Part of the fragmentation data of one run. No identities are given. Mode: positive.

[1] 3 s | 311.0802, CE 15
M/Z: 209.8736; 210.8814; 210.8742; 211.8748; 228.8888; 233.8310; 227.8825; 171.8609; 146.9301; 192.8780; 250.9000; 194.8714; 172.8561; 252.8936; 268.9199; 140.9570; 251.9012; 286.7972; 157.8820; 304.2847; 227.8881; 246.9036
RelativeIntensity: 100; 42; 24; 20; 20; 18; 17; 16; 14; 14; 12; 11; 10; 10; 10; 10; 10; 9; 9; 9; 9; 8

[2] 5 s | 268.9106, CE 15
M/Z: 246.9047; 210.8842; 209.8776; 161.0729; 111.9042; 208.8890; 228.8837; 116.0605; 206.9005; 105.9176; 140.9554; 134.0179; 154.8871; 176.9069; 178.9426; 180.9008; 198.9039; 156.8899; 231.8797; 243.2956; 208.9742; 211.8910
RelativeIntensity: 100; 92; 76; 44; 39; 39; 39; 38; 36; 36; 35; 33; 32; 32; 32; 32; 32; 32; 30; 30; 30; 30

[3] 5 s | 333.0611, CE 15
M/Z: 187.8281; 234.8318; 186.8533; 268.8260; 256.8230; 217.8372; 240.8795; 172.8874; 231.0202; 206.8345; 201.9137; 130.0878; 200.8376; 205.8426; 132.9020; 275.3305; 278.7953; 179.9087; 204.8263; 191.8614; 197.8375; 200.8876
RelativeIntensity: 100; 87; 78; 65; 53; 52; 50; 47; 45; 43; 42; 40; 40; 40; 37; 37; 35; 33; 33; 32; 32; 32

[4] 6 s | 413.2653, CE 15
M/Z: 362.7377; 151.9227; 245.8107; 285.8068; 304.7570; 265.8105; 204.8353; 328.6876; 332.7582; 348.7616; 302.1426; 209.8788; 339.8349; 360.9963; 302.8384; 269.8199; 344.2963; 269.7970; 212.8913; 242.7897; 397.7902; 272.1369
RelativeIntensity: 100; 93; 76; 76; 74; 72; 65; 63; 63; 63; 59; 54; 54; 52; 50; 48; 48; 47; 44; 44; 44; 43

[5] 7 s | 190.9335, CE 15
M/Z: 132.9053; 107.0502; 128.9092; 135.0478; 128.9381; 152.0047; 134.9008; 122.9512; 171.9727; 171.8716; 116.9326; 150.9116; 119.0211; 133.9012; 112.1060
RelativeIntensity: 100; 55; 34; 21; 19; 19; 17; 16; 15; 13; 13; 12; 12; 12; 10

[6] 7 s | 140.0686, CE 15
M/Z: 109.9087; 124.7587; 116.7207; 136.3468
RelativeIntensity: 100; 79; 52; 48

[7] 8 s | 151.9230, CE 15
M/Z: 150.0432; 128.8049
RelativeIntensity: 100; 68

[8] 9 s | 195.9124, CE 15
M/Z: 120.9521; 157.9740; 156.9591; 122.9711; 138.9562; 140.9650; 138.0990; 114.9900; 133.9117; 176.9238; 151.9216
RelativeIntensity: 100; 93; 65; 42; 38; 34; 32; 28; 27; 23; 20

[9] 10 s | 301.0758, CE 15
M/Z: 240.7371; 210.8782; 209.8801; 214.9194; 240.8592; 233.8608; 221.1025; 176.8798; 207.8729; 176.9138; 215.0170; 267.8720; 194.8317; 195.8452; 240.8372; 250.0765; 270.1778; 221.8734; 226.0472; 245.8923; 273.0939; 112.9115
RelativeIntensity: 100; 78; 69; 59; 58; 56; 51; 47; 47; 46; 44; 44; 42; 42; 37; 37; 36; 34; 34; 34; 34; 32

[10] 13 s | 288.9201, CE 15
M/Z: 210.8716; 232.9035; 175.0430; 212.0121; 248.9202; 250.8121; 128.8722; 229.8749; 264.2343; 200.8940; 162.9089; 191.8552; 254.8000; 112.8772; 167.0851; 113.8690; 140.8660; 201.8922; 252.8972; 111.8938; 132.9019; 208.9509
RelativeIntensity: 100; 100; 64; 58; 50; 50; 48; 42; 39; 38; 36; 34; 34; 33; 33; 30; 30; 30; 30; 28; 27; 27

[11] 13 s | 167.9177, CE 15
M/Z: 122.9568; 140.9635; 150.9144
RelativeIntensity: 100; 76; 58

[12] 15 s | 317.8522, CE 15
M/Z: 180.8966; 178.0710; 227.8246; 258.8168; 262.8613; 204.8872; 240.8354; 132.9070; 118.9200; 184.8940; 227.8848; 119.0191; 228.8859; 226.8997; 266.8555; 177.0446; 191.8315; 269.8354; 189.8664; 116.9279; 134.9536; 198.8287
RelativeIntensity: 100; 80; 80; 76; 71; 64; 64; 64; 58; 51; 51; 51; 51; 49; 49; 47; 47; 47; 44; 42; 42; 42

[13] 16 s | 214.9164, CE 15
M/Z: 171.9289; 150.9133; 137.0381; 147.1154; 122.9460; 130.9115; 141.9395; 172.1210; 158.9277; 133.9107; 140.9181
RelativeIntensity: 100; 29; 25; 25; 24; 23; 20; 17; 15; 13; 12

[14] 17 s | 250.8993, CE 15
M/Z: 169.8927; 194.9072; 151.9256; 167.9187; 184.8963; 151.9041; 148.9049; 178.9075; 176.8991; 136.9333; 144.9291; 149.9172; 166.0705; 215.8429; 229.9319; 172.8713; 223.1897; 120.9151; 171.8602; 149.9076; 132.9032; 148.1923
RelativeIntensity: 100; 61; 46; 43; 43; 41; 36; 34; 33; 31; 31; 31; 30; 30; 30; 28; 28; 26; 26; 25; 23; 23

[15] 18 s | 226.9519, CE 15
M/Z: 132.9045; 149.9065; 167.9152; 224.0610; 190.9342; 187.8842; 211.8877; 187.0727; 150.9120; 150.9043; 156.8872; 192.9007; 134.9044; 136.1070; 149.8686; 222.1943; 119.0415; 151.8680; 150.9168; 100.9676; 133.9126; 146.1393
RelativeIntensity: 100; 87; 37; 23; 22; 20; 15; 13; 12; 11; 11; 11; 10; 10; 10; 10; 10; 9; 8; 8; 8; 8

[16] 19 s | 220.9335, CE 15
M/Z: 133.9093; 133.9140; 151.9251; 147.9133; 146.8957; 138.9378; 132.9064; 149.8984; 120.9078; 135.0463; 149.9091; 166.9329; 150.9135; 153.9158; 177.9715; 216.0996; 102.9250; 112.8994; 178.0783; 151.9206
RelativeIntensity: 100; 84; 63; 59; 47; 43; 40; 34; 33; 31; 28; 28; 22; 22; 22; 22; 21; 21; 21; 17

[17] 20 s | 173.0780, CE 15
M/Z: 116.9301; 157.9665; 134.9403; 130.0695; 158.0632; 138.9519; 102.0641
RelativeIntensity: 100; 58; 53; 45; 38; 36; 32

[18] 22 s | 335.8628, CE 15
M/Z: 187.8324; 162.8794; 171.8578; 246.8746; 172.8633; 156.8876; 195.8406; 234.8694; 232.8442; 252.8414; 279.8608; 233.8658; 295.8205; 168.9264; 247.8581; 261.8568; 189.8476; 280.8621; 300.3374; 206.9005; 217.8658; 296.8985
RelativeIntensity: 100; 94; 80; 68; 65; 64; 64; 61; 59; 57; 57; 54; 54; 50; 50; 47; 45; 45; 45; 42; 42; 42

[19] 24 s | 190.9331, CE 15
M/Z: 150.9160; 132.9034; 107.0496; 150.9126; 135.0431; 105.9567; 165.0694; 173.9350; 133.9142; 156.9748; 124.1203
RelativeIntensity: 100; 98; 67; 48; 48; 45; 35; 34; 27; 21; 16

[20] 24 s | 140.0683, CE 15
M/Z: 100.9563; 102.0101; 102.9550
RelativeIntensity: 100; 83; 67

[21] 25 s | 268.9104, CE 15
M/Z: 211.8807; 171.8602; 188.8810; 204.9067; 168.9330; 140.8716; 194.1358; 136.0625; 161.8805; 206.8878; 157.9046; 210.8746; 183.9383; 195.0780; 113.1087; 112.0371; 127.8890; 188.9052; 158.9893; 194.9061; 206.9048; 226.9886
RelativeIntensity: 100; 87; 74; 72; 69; 62; 62; 56; 51; 51; 49; 49; 46; 46; 44; 41; 41; 41; 38; 38; 38; 38

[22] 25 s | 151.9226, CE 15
M/Z: 134.9431
RelativeIntensity: 100

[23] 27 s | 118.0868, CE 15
M/Z: 105.5266; 102.1017
RelativeIntensity: 100; 93

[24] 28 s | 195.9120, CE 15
M/Z: 120.9555; 186.1207; 138.9519; 132.9023; 184.8624; 176.8555; 132.9066; 140.9789; 172.9156; 119.9687; 166.0717; 138.9634; 136.0487; 170.0593
RelativeIntensity: 100; 81; 79; 71; 71; 69; 64; 46; 40; 38; 35; 33; 31; 31

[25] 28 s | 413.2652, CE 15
M/Z: 204.8340; 164.9305; 249.8339; 232.7377; 276.7610; 256.8479; 248.8343; 366.8822; 324.8369; 366.8024; 173.8725; 282.8471; 397.0078; 293.8212; 263.7778; 302.8155; 190.8461; 202.8416; 249.8421; 261.9664; 271.9099; 280.8070
RelativeIntensity: 100; 77; 62; 56; 53; 51; 42; 42; 39; 38; 36; 36; 36; 35; 34; 34; 32; 30; 29; 29; 29; 29

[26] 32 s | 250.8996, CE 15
M/Z: 178.9097; 194.9077; 149.9058; 169.9100; 133.9041; 174.9829; 110.0714; 170.9166; 223.0152; 181.0862; 150.9172; 158.8875; 207.0829; 167.9147; 134.9177; 133.9141; 155.8637; 190.0777; 196.8987; 209.8333; 222.0710
RelativeIntensity: 100; 69; 66; 61; 54; 54; 49; 46; 41; 37; 36; 36; 33; 31; 27; 26; 26; 26; 25; 25; 25

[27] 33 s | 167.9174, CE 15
M/Z: 132.9036; 141.0685; 140.9668; 110.9605
RelativeIntensity: 100; 34; 26; 26

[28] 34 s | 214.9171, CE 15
M/Z: 207.9849; 186.0835; 151.9185; 167.9175; 140.9025; 155.8618; 155.9148; 125.9746; 201.0476; 115.9161; 141.0099; 154.9006
RelativeIntensity: 100; 77; 67; 62; 54; 54; 51; 49; 49; 45; 38; 36

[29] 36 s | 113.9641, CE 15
M/Z: 111.5070
RelativeIntensity: 100

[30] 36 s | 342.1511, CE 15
M/Z: 177.0605; 283.0787; 191.0773; 256.0667; 155.0290; 330.6643; 255.0748; 289.9099; 216.8443; 256.8925; 147.9451; 200.0834; 106.0388; 139.0074; 169.8831; 192.8334; 256.1662; 174.9772; 178.0203; 117.9889; 180.9981; 312.8047
RelativeIntensity: 100; 65; 54; 51; 20; 18; 17; 17; 17; 16; 14; 13; 12; 12; 10; 10; 10; 10; 9; 9; 9; 9

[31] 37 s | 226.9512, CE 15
M/Z: 150.9177; 186.0221; 214.1461; 209.0394
RelativeIntensity: 100; 59; 57; 51

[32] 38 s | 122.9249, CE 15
M/Z: 101.1325; 102.1141; 118.1005; 102.0669; 102.1400; 113.8384; 119.0667; 111.0596; 111.0756; 109.1188; 112.9089; 110.9824; 115.0447; 102.9010; 118.0772
RelativeIntensity: 100; 59; 48; 39; 38; 34; 30; 29; 25; 24; 22; 18; 18; 17; 17

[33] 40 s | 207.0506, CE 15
M/Z: 106.0233
RelativeIntensity: 100

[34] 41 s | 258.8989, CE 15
M/Z: 125.0001; 124.9372; 194.0780; 198.0734; 214.1110; 198.9722; 106.0636; 202.8868; 167.9793; 186.9099
RelativeIntensity: 100; 59; 53; 53; 53; 49; 47; 47; 39; 37

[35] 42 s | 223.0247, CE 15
M/Z: 105.1093
RelativeIntensity: 100

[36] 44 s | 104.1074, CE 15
M/Z: 104.1072; 104.5757
RelativeIntensity: 100; 5

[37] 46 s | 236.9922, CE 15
M/Z: 135.0899; 123.0732; 190.0981; 102.0921; 174.1058; 177.0881; 134.0677; 124.9938; 130.9990; 164.9312; 127.0547
RelativeIntensity: 100; 54; 52; 48; 40; 37; 35; 32; 28; 27; 25

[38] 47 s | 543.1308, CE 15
M/Z: 543.1304
RelativeIntensity: 100

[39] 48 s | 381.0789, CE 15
M/Z: 233.0459; 208.0023; 272.9505; 381.0804; 196.8814; 268.0533; 130.0540; 245.9510; 242.9952; 288.9521; 260.0552; 258.8907; 139.8331; 208.9711; 223.0219; 218.8624; 281.0525; 160.0363; 189.0329; 265.0019; 304.0562; 101.0620
RelativeIntensity: 100; 70; 66; 56; 52; 47; 45; 37; 34; 34; 33; 31; 30; 30; 29; 28; 28; 27; 27; 27; 27; 26

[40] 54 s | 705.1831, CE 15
M/Z: 705.1833; 212.8484; 435.0388; 662.9201; 176.8783; 160.9007; 234.9458; 234.8350; 606.8175; 218.8573; 519.2014; 202.8822; 403.0632; 414.0146; 610.1490; 314.8779; 445.0966; 180.9049; 192.0429; 408.9541; 420.0382; 586.1511
RelativeIntensity: 100; 3; 2; 2; 2; 1; 1; 1; 1; 1; 1; 1; 1; 1; 1; 1; 1; 1; 1; 1; 1; 1

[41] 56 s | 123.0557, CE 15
M/Z: 123.0555; 102.1305; 106.0287; 121.0391; 105.0489; 106.9367; 119.0811; 103.9965; 105.0425; 107.9616; 109.9890; 100.0147; 121.0447; 102.9185; 108.0082; 118.9760; 114.9486; 112.8913
RelativeIntensity: 100; 4; 4; 3; 3; 3; 3; 2; 2; 1; 1; 1; 1; 1; 1; 1; 1; 1

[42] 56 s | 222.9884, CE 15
M/Z: 166.9081; 157.1034; 154.0056; 200.0886; 146.0011
RelativeIntensity: 100; 94; 90; 84; 75

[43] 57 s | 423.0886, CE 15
M/Z: 212.8521; 202.8864; 122.9257; 207.0136; 196.8740; 180.9041; 212.8437; 235.0037; 320.0128; 423.0831; 286.8922; 365.1031; 235.0432; 303.1658; 288.8624; 150.9063; 276.8244; 306.0148; 423.0936; 176.0629; 191.0756; 268.0486
RelativeIntensity: 100; 95; 68; 48; 42; 36; 34; 32; 32; 32; 31; 31; 29; 29; 28; 26; 26; 25; 24; 24; 24; 23

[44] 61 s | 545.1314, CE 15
M/Z: 545.1295; 251.9320; 201.0211; 129.1032; 133.9572; 220.0260; 140.0716; 277.9639; 356.8882; 448.0585; 221.0175; 298.1231; 424.0068; 324.8068; 207.0140; 527.2886; 129.0650; 197.8689; 217.0536; 226.1333; 322.8013; 494.8439
RelativeIntensity: 100; 11; 7; 7; 7; 7; 7; 7; 7; 7; 7; 7; 7; 6; 6; 6; 6; 6; 6; 6; 6; 6

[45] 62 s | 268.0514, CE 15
M/Z: 136.0616; 136.0669; 180.0877; 111.0688; 202.0898; 136.8924; 160.0780; 186.1026; 121.0066; 244.7745; 134.0600; 166.0205; 119.0500; 110.0729; 194.0173; 187.0727; 184.1012; 180.0319; 164.0364; 198.0873; 236.1237; 233.0912
RelativeIntensity: 100; 50; 49; 47; 36; 35; 29; 28; 27; 27; 26; 26; 26; 26; 25; 24; 22; 22; 21; 21; 20; 19

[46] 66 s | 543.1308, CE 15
M/Z: 543.1299; 136.0622; 299.9714; 445.9517; 356.8380; 263.0522; 312.8330; 200.0392; 445.9657; 529.2074; 191.0786; 370.1364; 294.9378; 301.0166; 186.1056; 250.9587; 262.9427; 346.0358; 473.9764; 164.9347; 445.9789; 452.8602
RelativeIntensity: 100; 15; 5; 5; 4; 3; 3; 3; 3; 3; 3; 3; 3; 2; 2; 2; 2; 2; 2; 2; 2; 2

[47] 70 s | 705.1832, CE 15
M/Z: 705.1815; 365.1057; 389.9919; 414.0224; 422.9398; 210.0846; 393.8709; 510.2253; 181.0096; 678.9542; 441.8519; 469.2299; 481.1103; 374.6944; 589.0995; 675.0363; 369.9306; 225.0518; 217.9916; 218.0013; 346.0506; 365.0583
RelativeIntensity: 100; 8; 3; 3; 2; 2; 2; 2; 2; 2; 2; 2; 2; 2; 2; 2; 2; 2; 2; 1; 1; 1

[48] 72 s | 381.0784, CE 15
M/Z: 339.1218; 204.0121; 160.0049; 282.1100; 136.0615; 223.0186; 293.2063; 179.0684; 209.1329; 192.9837; 276.1792; 341.9654; 198.9680; 142.9486; 129.1047; 139.9816; 150.0805; 162.0943; 191.0756; 265.1232; 134.0255; 118.0392
RelativeIntensity: 100; 99; 80; 43; 41; 40; 39; 36; 36; 32; 32; 31; 29; 28; 27; 27; 27; 27; 27; 27; 27; 26

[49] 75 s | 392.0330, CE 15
M/Z: 124.9383; 374.0229; 392.0280; 256.9810; 311.1304; 181.0124; 290.0866; 149.0322; 380.0719; 149.0233; 181.0071; 112.0909; 306.9809; 238.9707; 232.7775; 264.9015; 159.0262; 258.9242; 271.0880; 288.1908; 104.9933; 196.9584
RelativeIntensity: 100; 71; 71; 32; 27; 25; 22; 18; 16; 14; 14; 14; 14; 13; 12; 11; 11; 11; 10; 10; 10; 10

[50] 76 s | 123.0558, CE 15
M/Z: 123.0559; 104.0396; 119.0504; 103.0093; 116.1329; 106.9671; 115.1295; 109.9131; 107.0692
RelativeIntensity: 100; 33; 26; 25; 23; 22; 18; 15; 14

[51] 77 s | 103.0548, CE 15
M/Z: 102.0464
RelativeIntensity: 100

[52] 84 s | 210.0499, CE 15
M/Z: 138.1146; 107.0610; 151.0916; 152.1925; 136.9688; 100.0529; 190.9667; 111.9579; 149.0942; 124.0827; 166.1242; 210.0531; 100.0772; 112.1135; 195.0705
RelativeIntensity: 100; 85; 76; 71; 67; 65; 62; 59; 58; 50; 47; 47; 44; 41; 41

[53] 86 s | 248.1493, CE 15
M/Z: 144.0995; 122.0726; 134.0593; 155.0911; 136.0614; 166.0847; 133.0808; 128.9885; 182.0786; 132.0442; 177.1044; 152.0766; 163.9761; 210.0118; 144.1029; 210.0846; 189.9811; 130.0900; 147.9569; 191.9766; 132.1019; 103.0402
RelativeIntensity: 100; 97; 66; 64; 60; 59; 54; 50; 49; 48; 47; 44; 43; 41; 40; 40; 39; 37; 34; 33; 31; 30

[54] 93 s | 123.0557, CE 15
M/Z: 123.0558; 105.0444; 120.8860; 108.0332; 108.0662; 116.9031
RelativeIntensity: 100; 3; 2; 2; 1; 1

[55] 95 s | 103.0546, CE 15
M/Z: 103.0491
RelativeIntensity: 100

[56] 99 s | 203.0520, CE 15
M/Z: 102.0936; 130.0700; 188.0477; 201.0691; 203.0517; 186.0562; 109.0735; 158.1319; 160.0482; 147.0420; 157.1362; 174.8545; 128.9123
RelativeIntensity: 100; 92; 43; 41; 38; 33; 31; 31; 31; 30; 30; 28; 23

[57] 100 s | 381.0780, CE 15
M/Z: 350.0948; 338.1010; 233.0208; 310.7246; 110.0724; 249.9939; 193.0930; 172.9901; 126.0264; 235.0235; 117.9082; 139.8498; 175.0030; 142.0515; 159.0655; 216.0349; 153.0754; 144.1010; 204.0795; 221.0482; 303.7952; 208.1057
RelativeIntensity: 100; 77; 46; 42; 41; 41; 38; 33; 31; 29; 29; 27; 27; 26; 26; 26; 25; 24; 24; 24; 24; 23

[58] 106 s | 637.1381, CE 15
M/Z: 637.1359; 508.0964; 507.1001; 364.0413; 379.0516; 278.0741; 363.0471; 378.0572; 377.0539; 362.0432; 506.0984; 233.0012; 251.0631; 296.0865; 279.0787; 177.0634; 234.9975; 319.0184; 279.0544; 152.0325; 203.0426; 252.0689
RelativeIntensity: 100; 71; 48; 37; 35; 28; 25; 25; 21; 20; 18; 17; 14; 12; 11; 10; 10; 9; 8; 8; 8; 8

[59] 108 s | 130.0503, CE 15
M/Z: 106.0679; 120.1291
RelativeIntensity: 100; 84

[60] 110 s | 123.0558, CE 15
M/Z: 123.0559; 105.0464; 118.8997; 111.1121; 112.9852; 118.0948
RelativeIntensity: 100; 3; 1; 1; 1; 1

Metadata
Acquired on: Waters SYNAPT G2-S
